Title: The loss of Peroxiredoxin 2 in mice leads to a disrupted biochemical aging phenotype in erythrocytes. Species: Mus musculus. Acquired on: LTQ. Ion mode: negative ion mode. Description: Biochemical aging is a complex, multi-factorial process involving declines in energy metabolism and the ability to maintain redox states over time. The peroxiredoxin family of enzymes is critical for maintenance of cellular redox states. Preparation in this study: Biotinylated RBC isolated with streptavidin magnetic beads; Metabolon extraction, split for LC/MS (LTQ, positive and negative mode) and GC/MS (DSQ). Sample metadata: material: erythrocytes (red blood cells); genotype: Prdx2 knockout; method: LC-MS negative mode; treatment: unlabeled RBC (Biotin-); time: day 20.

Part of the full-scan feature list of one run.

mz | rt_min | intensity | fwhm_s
153.2 | 5.95 | 1.0e4 | 21
419.9 | 5.95 | 8.8e3 | 2
268.4 | 5.95 | 6.5e3 | 6
419.2 | 5.95 | 5.1e3 | 4
782.4 | 5.95 | 4.9e3 | 5
540.6 | 5.95 | 4.4e3 | 2
407.5 | 5.96 | 1.1e4 | 4
397.3 | 5.96 | 1.0e4 | 6
842.4 | 5.96 | 9.5e3 | 4
606.4 | 5.96 | 9.3e3 | 2
633.8 | 5.96 | 9.1e3 | 14
693.0 | 5.96 | 8.4e3 | 2
342.6 | 5.96 | 7.9e3 | 3
400.2 | 5.96 | 7.7e3 | 3
408.6 | 5.96 | 7.4e3 | 6
709.2 | 5.96 | 7.3e3 | 7
723.8 | 5.96 | 6.5e3 | 6
797.6 | 5.96 | 6.3e3 | 6
677.5 | 5.96 | 5.8e3 | 4
383.4 | 5.96 | 5.3e3 | 5
216.4 | 5.96 | 4.9e3 | 7
451.6 | 5.96 | 4.6e3 | 6
376.3 | 5.96 | 4.5e3 | 6
273.2 | 5.96 | 3.7e3 | 11
786.5 | 5.97 | 1.4e4 | 7
328.7 | 5.97 | 1.4e4 | 9
619.8 | 5.97 | 1.2e4 | 3
720.6 | 5.97 | 1.1e4 | 22
819.0 | 5.97 | 9.6e3 | 5
427.7 | 5.97 | 5.3e3 | 5
908.9 | 5.97 | 4.6e3 | 2
747.6 | 5.97 | 4.4e3 | 5
829.4 | 5.97 | 4.0e3 | 7
607.9 | 5.97 | 4.0e3 | 4
136.2 | 5.97 | 1.1e4 | 36
694.7 | 5.97 | 9.3e3 | 4
867.2 | 5.97 | 8.6e3 | 6
788.6 | 5.97 | 6.1e3 | 8
752.7 | 5.97 | 5.8e3 | 7
263.3 | 5.97 | 5.1e3 | 14
904.0 | 5.97 | 5.0e3 | 3
287.4 | 5.97 | 4.7e3 | 8
730.8 | 5.97 | 4.5e3 | 4
437.4 | 5.97 | 4.5e3 | 8
388.7 | 5.97 | 4.2e3 | 4
715.4 | 5.97 | 3.3e3 | 2
373.1 | 5.98 | 1.6e4 | 7
763.6 | 5.98 | 1.3e4 | 8
665.9 | 5.98 | 8.7e3 | 5
869.5 | 5.98 | 7.9e3 | 6
722.9 | 5.98 | 7.4e3 | 3
663.9 | 5.98 | 7.0e3 | 4
826.3 | 5.98 | 4.1e3 | 4
623.7 | 5.98 | 3.5e3 | 6
719.6 | 5.99 | 1.6e4 | 13
506.2 | 5.99 | 1.4e4 | 11
295.3 | 5.99 | 1.3e4 | 7
805.7 | 5.99 | 1.1e4 | 7
776.6 | 5.99 | 9.4e3 | 4
650.7 | 5.99 | 9.2e3 | 4
314.3 | 5.99 | 8.1e3 | 11
410.6 | 5.99 | 6.2e3 | 10
360.4 | 5.99 | 5.9e3 | 10
310.5 | 5.99 | 5.3e3 | 7
422.6 | 5.99 | 4.8e3 | 4
455.1 | 5.99 | 4.6e3 | 4
236.2 | 5.99 | 3.4e3 | 5
843.8 | 5.99 | 1.5e4 | 3
541.9 | 5.99 | 1.3e4 | 2
127.2 | 5.99 | 1.2e4 | 23
693.9 | 5.99 | 9.1e3 | 6
787.5 | 5.99 | 8.3e3 | 6
781.1 | 5.99 | 6.6e3 | 7
592.6 | 5.99 | 6.5e3 | 7
749.8 | 5.99 | 6.1e3 | 4
414.1 | 5.99 | 5.6e3 | 7
724.8 | 5.99 | 5.4e3 | 2
380.3 | 5.99 | 5.3e3 | 8
451.2 | 5.99 | 4.4e3 | 5
726.6 | 5.99 | 4.4e3 | 5
378.4 | 5.99 | 4.1e3 | 8
696.4 | 5.99 | 3.8e3 | 6
398.5 | 6.00 | 1.4e4 | 8
464.4 | 6.00 | 1.0e4 | 6
661.7 | 6.00 | 9.5e3 | 4
644.9 | 6.00 | 8.5e3 | 2
732.6 | 6.00 | 8.4e3 | 4
206.2 | 6.00 | 8.1e3 | 12
574.6 | 6.00 | 7.3e3 | 2
401.6 | 6.00 | 7.1e3 | 4
258.3 | 6.00 | 5.6e3 | 8
889.3 | 6.00 | 4.9e3 | 9
443.4 | 6.00 | 4.8e3 | 4
751.5 | 6.00 | 4.4e3 | 6
469.4 | 6.00 | 3.8e3 | 7
597.9 | 6.00 | 3.7e3 | 2
492.5 | 6.00 | 2.5e3 | 4
862.0 | 6.01 | 1.4e4 | 4
252.7 | 6.01 | 1.2e4 | 4
132.2 | 6.01 | 9.1e3 | 49
778.5 | 6.01 | 7.9e3 | 4
530.3 | 6.01 | 7.7e3 | 2
654.2 | 6.01 | 7.2e3 | 3
116.2 | 6.01 | 6.7e3 | 31
779.6 | 6.01 | 6.4e3 | 4
637.8 | 6.01 | 5.4e3 | 4
374.9 | 6.01 | 5.1e3 | 2
478.4 | 6.01 | 3.9e3 | 5
812.5 | 6.01 | 2.8e3 | 2
870.5 | 6.01 | 1.6e4 | 4
400.6 | 6.01 | 1.6e4 | 5
555.5 | 6.01 | 1.4e4 | 4
357.1 | 6.01 | 1.2e4 | 2
774.6 | 6.01 | 1.2e4 | 2
872.3 | 6.01 | 1.2e4 | 17
879.4 | 6.01 | 9.5e3 | 4
882.2 | 6.01 | 9.1e3 | 6
429.0 | 6.01 | 9.0e3 | 4
315.2 | 6.01 | 8.3e3 | 4
226.2 | 6.01 | 7.2e3 | 9
864.4 | 6.01 | 6.3e3 | 7
703.9 | 6.01 | 4.2e3 | 6
491.7 | 6.01 | 3.9e3 | 4
626.9 | 6.01 | 3.4e3 | 2
260.0 | 6.01 | 2.6e3 | 3
639.7 | 6.02 | 1.1e4 | 7
207.2 | 6.02 | 7.9e3 | 16
374.2 | 6.02 | 6.7e3 | 7
542.9 | 6.02 | 6.4e3 | 3
386.7 | 6.02 | 6.4e3 | 11
416.4 | 6.02 | 5.5e3 | 8
765.5 | 6.02 | 5.5e3 | 4
393.4 | 6.02 | 5.3e3 | 8
697.3 | 6.02 | 5.0e3 | 3
809.5 | 6.02 | 4.7e3 | 4
702.0 | 6.02 | 4.3e3 | 4
538.6 | 6.02 | 4.0e3 | 3
456.6 | 6.02 | 3.9e3 | 5
488.7 | 6.02 | 3.2e3 | 4
266.3 | 6.02 | 2.9e3 | 8
363.4 | 6.03 | 1.2e4 | 3
328.4 | 6.03 | 1.0e4 | 3
372.3 | 6.03 | 1.0e4 | 2
908.3 | 6.03 | 9.3e3 | 4
780.4 | 6.03 | 9.1e3 | 4
731.7 | 6.03 | 8.4e3 | 8
421.7 | 6.03 | 7.2e3 | 7
427.3 | 6.03 | 6.7e3 | 7
265.2 | 6.03 | 5.3e3 | 25
140.3 | 6.03 | 5.3e3 | 14
869.8 | 6.03 | 1.2e4 | 5
396.9 | 6.03 | 9.4e3 | 3
680.4 | 6.03 | 8.9e3 | 7
854.6 | 6.03 | 7.7e3 | 3
720.9 | 6.03 | 7.7e3 | 6
154.2 | 6.03 | 7.1e3 | 7
262.3 | 6.03 | 6.4e3 | 5
705.6 | 6.03 | 5.8e3 | 13
455.8 | 6.03 | 5.8e3 | 4
507.5 | 6.03 | 5.8e3 | 3
840.1 | 6.03 | 5.6e3 | 3
680.0 | 6.03 | 5.5e3 | 4
292.3 | 6.03 | 4.4e3 | 10
894.2 | 6.03 | 3.7e3 | 4
110.1 | 6.03 | 2.3e3 | 6
881.0 | 6.04 | 1.5e4 | 8
399.0 | 6.04 | 1.5e4 | 8
303.3 | 6.04 | 1.3e4 | 7
866.2 | 6.04 | 1.2e4 | 5
848.3 | 6.04 | 1.1e4 | 3
691.8 | 6.04 | 9.1e3 | 7
584.1 | 6.04 | 6.7e3 | 4
338.4 | 6.04 | 6.3e3 | 3
687.6 | 6.04 | 3.6e3 | 5
525.6 | 6.04 | 3.4e3 | 4
322.5 | 6.04 | 2.7e3 | 4
694.9 | 6.05 | 8.4e3 | 4
443.0 | 6.05 | 7.8e3 | 6
355.2 | 6.05 | 6.1e3 | 5
387.2 | 6.05 | 5.0e3 | 7
796.6 | 6.05 | 4.0e3 | 2
878.6 | 6.05 | 3.6e3 | 5
430.2 | 6.05 | 2.4e3 | 4
328.8 | 6.05 | 1.4e4 | 9
329.6 | 6.05 | 1.1e4 | 6
837.4 | 6.05 | 8.0e3 | 3
663.8 | 6.05 | 7.7e3 | 10
375.3 | 6.05 | 7.4e3 | 9
688.9 | 6.05 | 5.4e3 | 4
355.7 | 6.05 | 5.0e3 | 6
825.5 | 6.05 | 3.6e3 | 3
102.2 | 6.06 | 1.6e4 | 46
278.3 | 6.06 | 1.6e4 | 2
871.3 | 6.06 | 1.6e4 | 11
507.1 | 6.06 | 8.3e3 | 8
520.5 | 6.06 | 7.7e3 | 6
442.2 | 6.06 | 5.1e3 | 2
680.9 | 6.06 | 4.8e3 | 4
890.3 | 6.06 | 3.6e3 | 2
627.5 | 6.06 | 2.7e3 | 4
